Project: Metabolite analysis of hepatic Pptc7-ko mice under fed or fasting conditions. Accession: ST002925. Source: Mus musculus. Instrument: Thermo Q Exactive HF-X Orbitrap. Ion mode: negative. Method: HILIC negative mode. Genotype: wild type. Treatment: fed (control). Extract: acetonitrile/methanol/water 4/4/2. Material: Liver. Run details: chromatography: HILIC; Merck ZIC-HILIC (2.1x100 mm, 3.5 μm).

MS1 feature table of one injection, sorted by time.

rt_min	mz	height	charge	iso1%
22.12	335.902	6.0e5	-	-
22.12	492.800	5.8e5	-	-
22.13	274.880	4.7e6	-	-
22.13	470.828	4.2e6	1	32
22.13	508.812	4.2e6	1	35
22.13	412.824	3.9e6	1	35
22.13	313.897	3.8e6	-	-
22.13	432.832	2.5e6	-	-
22.13	336.898	2.3e6	-	-
22.13	434.806	2.3e6	1	30
22.13	210.931	1.6e6	-	-
22.13	236.918	1.2e6	-	-
22.13	296.884	1.2e6	-	-
22.13	374.840	1.0e6	1	22
22.13	551.769	7.9e5	-	-
22.13	590.760	7.4e5	-	-
22.13	276.876	7.1e5	-	-
22.13	136.935	6.8e5	-	-
22.13	288.909	6.4e5	-	-
22.13	628.746	6.2e5	-	-
22.13	156.943	6.0e5	-	-
22.13	154.965	5.6e5	-	-
22.13	258.921	5.5e5	-	-
22.13	209.934	5.1e5	-	-
22.13	96.976	5.1e5	-	-
22.14	140.985	7.3e5	-	-
22.14	311.263	7.1e5	-	-
22.14	256.869	5.9e5	-	-
22.14	174.954	3.7e6	-	-
22.14	155.946	9.2e5	-	-
22.15	84.950	2.9e6	-	-
22.15	490.802	1.9e6	-	-
22.15	196.902	1.6e6	-	-
22.15	512.784	1.5e6	-	-
22.15	130.956	1.3e6	-	-
22.15	76.969	1.2e6	-	-
22.15	275.879	1.0e6	-	-
22.15	575.803	6.4e5	-	-
22.15	486.802	5.8e5	-	-
22.15	436.804	5.8e5	-	-
22.15	563.774	5.4e5	-	-
22.15	337.898	5.3e5	-	-
22.16	116.927	3.8e6	-	-
22.16	136.990	2.4e6	-	-
22.17	87.008	9.0e5	-	-
22.18	124.006	2.0e6	-	-
22.18	232.988	1.1e6	1	20
22.19	84.950	3.1e6	-	-
22.19	232.991	1.0e6	-	-
22.19	450.834	8.4e5	-	-
22.19	232.863	7.9e5	-	-
22.19	129.091	6.3e5	-	-
22.19	394.902	5.1e5	-	-
22.20	512.838	5.1e6	-	-
22.20	116.927	3.8e6	-	-
22.20	310.956	3.7e6	1	16
22.20	431.835	3.3e6	-	-
22.20	235.921	3.0e6	-	-
22.20	392.905	2.6e6	-	-
22.20	574.803	1.8e6	-	-
22.20	281.248	1.8e6	-	-
22.20	550.769	1.6e6	-	-
22.20	214.914	1.3e6	-	-
22.20	314.894	1.3e6	-	-
22.20	632.772	1.2e6	-	-
22.20	472.825	1.1e6	1	25
22.20	76.969	1.0e6	-	-
22.20	452.872	1.0e6	-	-
22.20	454.814	9.3e5	-	-
22.20	279.233	9.0e5	-	-
22.20	276.930	8.5e5	-	-
22.20	457.229	8.0e5	-	-
22.20	374.862	6.6e5	-	-
22.20	530.794	5.9e5	1	44
22.20	433.832	5.6e5	-	-
22.20	513.784	5.5e5	-	-
22.20	552.767	5.5e5	-	-
22.20	293.222	5.5e5	-	-
22.21	353.857	1.8e6	-	-
22.21	199.170	1.6e6	1	18
22.21	233.159	1.2e6	-	-
22.21	354.854	1.1e6	1	19
22.21	485.282	1.0e6	-	-
22.21	171.102	6.8e5	-	-
22.21	129.055	6.1e5	-	-
22.22	124.006	1.8e6	-	-
22.22	91.029	9.9e5	-	-
22.23	101.060	1.5e6	-	-
22.23	154.967	5.5e5	-	-
22.24	135.970	2.5e6	-	-
22.24	277.927	5.3e5	-	-
22.25	116.927	3.6e6	-	-
22.25	134.046	1.8e6	-	-
22.25	76.969	1.1e6	-	-
22.25	160.911	6.7e5	-	-
22.25	74.024	5.4e5	-	-
22.26	275.930	4.7e6	-	-
22.26	84.950	3.4e6	-	-
22.26	232.694	3.1e6	-	-
22.26	351.221	2.6e6	-	-
22.26	310.547	1.8e6	-	-
22.26	233.152	1.8e6	-	-
22.26	154.876	1.6e6	-	-
22.26	292.567	1.5e6	-	-
22.26	85.003	1.4e6	-	-
22.26	137.985	1.3e6	-	-
22.26	130.956	1.2e6	-	-
22.26	311.252	1.1e6	-	-
22.26	293.212	9.6e5	-	-
22.26	155.124	9.5e5	-	-
22.26	227.201	8.9e5	-	-
22.26	166.017	7.0e5	-	-
22.26	253.217	6.3e5	-	-
22.27	171.138	6.0e5	-	-
22.28	256.236	4.6e6	1	9
22.28	136.935	5.3e5	-	-
22.29	116.928	3.6e6	-	-
22.29	84.950	3.5e6	-	-
22.29	379.252	1.9e6	1	21
22.29	101.060	1.6e6	-	-
22.29	115.075	5.2e5	-	-
22.30	232.856	7.6e5	-	-
22.31	248.973	1.9e6	-	-
22.31	429.198	8.3e5	-	-
22.31	172.810	6.7e5	-	-
22.32	85.003	1.3e6	-	-
22.33	124.001	2.6e6	-	-
22.33	91.029	1.2e6	-	-
22.34	143.107	5.4e5	-	-
22.35	76.969	7.2e5	-	-
22.35	269.248	5.8e5	-	-
22.35	135.019	5.4e5	-	-
22.36	73.028	3.1e6	-	-
22.37	157.122	8.6e5	-	-
22.37	158.911	6.7e5	-	-
22.40	73.028	3.3e6	-	-
22.43	232.861	7.0e5	-	-
22.43	269.212	5.4e5	-	-
22.44	332.884	2.3e6	-	-
22.45	91.029	1.0e6	-	-
22.46	73.028	3.4e6	-	-
22.54	672.764	5.4e5	-	-
22.55	73.028	3.2e6	-	-
22.56	124.001	3.3e6	-	-
22.63	136.990	1.6e6	-	-
22.63	134.046	1.5e6	-	-
22.64	93.008	1.5e6	-	-
22.64	91.029	1.1e6	-	-
22.65	376.890	1.1e6	-	-
22.66	111.019	5.8e5	-	-
22.67	116.928	4.3e6	-	-
22.67	124.001	3.5e6	-	-
22.68	93.008	1.5e6	-	-
22.69	91.029	1.0e6	-	-
22.71	136.990	1.7e6	-	-
22.72	117.928	5.1e5	-	-
22.74	116.933	1.3e6	-	-
22.75	135.970	2.5e6	-	-
22.76	233.154	7.4e5	-	-
22.78	114.935	2.8e6	-	-
22.78	314.873	2.3e6	-	-
22.78	365.267	9.4e5	-	-
22.78	374.948	6.2e5	-	-
22.79	375.894	1.5e6	-	-
22.80	124.001	3.6e6	-	-
22.80	134.046	1.6e6	-	-
22.80	85.003	1.5e6	-	-
22.80	93.008	1.4e6	-	-
22.80	91.029	1.1e6	-	-
22.82	135.970	2.2e6	-	-
22.82	336.910	1.8e6	-	-
22.82	516.810	1.3e6	-	-
22.82	594.787	1.0e6	1	42
22.82	475.853	6.4e5	-	-
22.82	387.026	6.2e5	-	-
22.82	330.902	6.0e5	-	-
22.83	116.928	2.9e6	-	-
22.83	414.887	2.1e6	1	24
22.83	254.906	1.5e6	-	-
22.83	232.694	9.9e5	-	-
22.83	154.876	8.3e5	-	-
22.84	456.843	1.1e6	1	27
22.84	534.820	9.8e5	1	33
22.84	396.876	8.5e5	1	24
22.86	223.020	3.2e6	-	-
22.86	337.236	1.3e6	-	-
22.86	146.908	6.9e5	-	-
22.87	231.943	6.7e5	-	-
22.87	276.943	6.3e5	-	-
22.89	162.982	1.7e6	-	-
22.89	162.939	1.3e6	-	-
22.89	159.964	5.8e5	-	-
22.89	174.001	5.7e5	-	-
22.90	91.029	1.1e6	-	-
22.90	116.971	6.3e5	-	-
22.91	93.008	1.5e6	-	-
22.92	305.023	2.4e6	-	-
22.92	336.964	6.1e5	-	-
22.93	254.961	3.4e6	-	-
22.93	474.854	2.2e6	-	-
